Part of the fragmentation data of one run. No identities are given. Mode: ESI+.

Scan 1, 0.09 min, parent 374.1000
75.0440 (40)
91.0575 (999)
92.0569 (109)
93.0544 (249)
270.9768 (199)
285.0083 (222)
286.0101 (137)
287.0067 (621)
288.0062 (197)
289.0069 (53)
301.0572 (88)
305.0182 (50)
355.0711 (54)
357.0686 (484)
358.0681 (170)
359.0645 (41)

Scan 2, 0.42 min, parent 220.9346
83.0857 (30)
90.9767 (999)
107.0857 (33)
109.1014 (32)
111.0805 (138)
119.0492 (197)
121.0649 (89)
135.0443 (38)
137.0962 (128)
153.0912 (36)
163.0389 (46)
165.0911 (85)
174.9849 (32)
175.1483 (39)
178.1229 (187)
193.1585 (188)
196.9400 (95)
198.0008 (40)

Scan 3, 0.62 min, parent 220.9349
90.9767 (999)
109.1011 (74)
111.0805 (103)
119.0493 (130)
137.0965 (40)
153.0914 (31)
161.0963 (30)
163.0393 (31)
165.0912 (69)
174.9849 (77)
175.1477 (39)
178.1222 (171)
193.1589 (103)
196.9397 (91)

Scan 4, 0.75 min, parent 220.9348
81.0699 (33)
90.9767 (999)
109.1012 (35)
111.0806 (101)
119.0495 (171)
121.0650 (40)
135.0438 (31)
137.0957 (100)
161.0968 (45)
163.0385 (99)
165.0906 (44)
174.9859 (48)
175.1479 (78)
178.1223 (229)
193.1586 (130)
196.9392 (41)
203.1798 (33)

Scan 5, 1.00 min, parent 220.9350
90.9767 (999)
109.1013 (30)
111.0803 (32)
119.0492 (118)
121.0648 (33)
137.0961 (34)
163.0392 (34)
165.0910 (40)
174.9849 (110)
178.1228 (157)
193.1588 (70)
196.9403 (42)
198.0011 (39)

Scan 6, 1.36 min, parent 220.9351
87.0442 (82)
90.9767 (999)
119.0493 (75)
135.0438 (31)
174.9854 (78)
178.1232 (114)
197.0115 (190)
198.0163 (34)
215.0226 (75)

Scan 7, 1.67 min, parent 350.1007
90.9769 (436)
106.1357 (47)
109.1008 (53)
130.9315 (47)
149.0233 (59)
172.1174 (47)
273.2086 (63)
282.9041 (209)
333.2078 (53)
345.2119 (53)
350.1003 (999)

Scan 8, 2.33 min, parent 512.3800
89.0598 (232)
90.9766 (169)
108.0064 (37)
133.0860 (74)
142.0265 (999)
142.9385 (63)
162.9993 (54)
248.2377 (39)
283.2632 (48)
299.3358 (41)

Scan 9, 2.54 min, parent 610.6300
91.0576 (101)
239.0959 (77)
281.2946 (385)
282.2782 (991)
283.2839 (195)
285.0097 (95)
299.0611 (94)
299.3050 (241)
300.3092 (32)
309.3255 (318)
310.3093 (999)
311.3141 (228)
327.3369 (246)
328.3412 (30)
355.0711 (157)
356.0709 (78)
565.5664 (484)
566.5709 (223)

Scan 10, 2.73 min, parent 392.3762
85.1012 (40)
89.0598 (215)
90.9766 (40)
107.0701 (38)
133.0860 (158)
149.0236 (999)
150.0269 (113)
151.0968 (95)
167.0338 (96)
184.8893 (176)
195.1232 (54)
322.2499 (31)

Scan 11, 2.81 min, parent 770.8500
90.9767 (396)
158.9642 (487)
226.9517 (999)
294.9386 (42)
362.9266 (236)
430.9139 (119)

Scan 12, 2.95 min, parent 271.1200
80.9479 (322)
82.0173 (45)
82.9453 (81)
83.0857 (47)
95.0853 (53)
115.9643 (70)
124.0869 (270)
135.1387 (53)
148.0872 (349)
189.1137 (105)
195.1377 (99)
213.1135 (57)
230.1405 (999)
231.1248 (245)
255.1606 (58)

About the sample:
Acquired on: Q Exactive
Run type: blank
Data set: ONR RatStudy
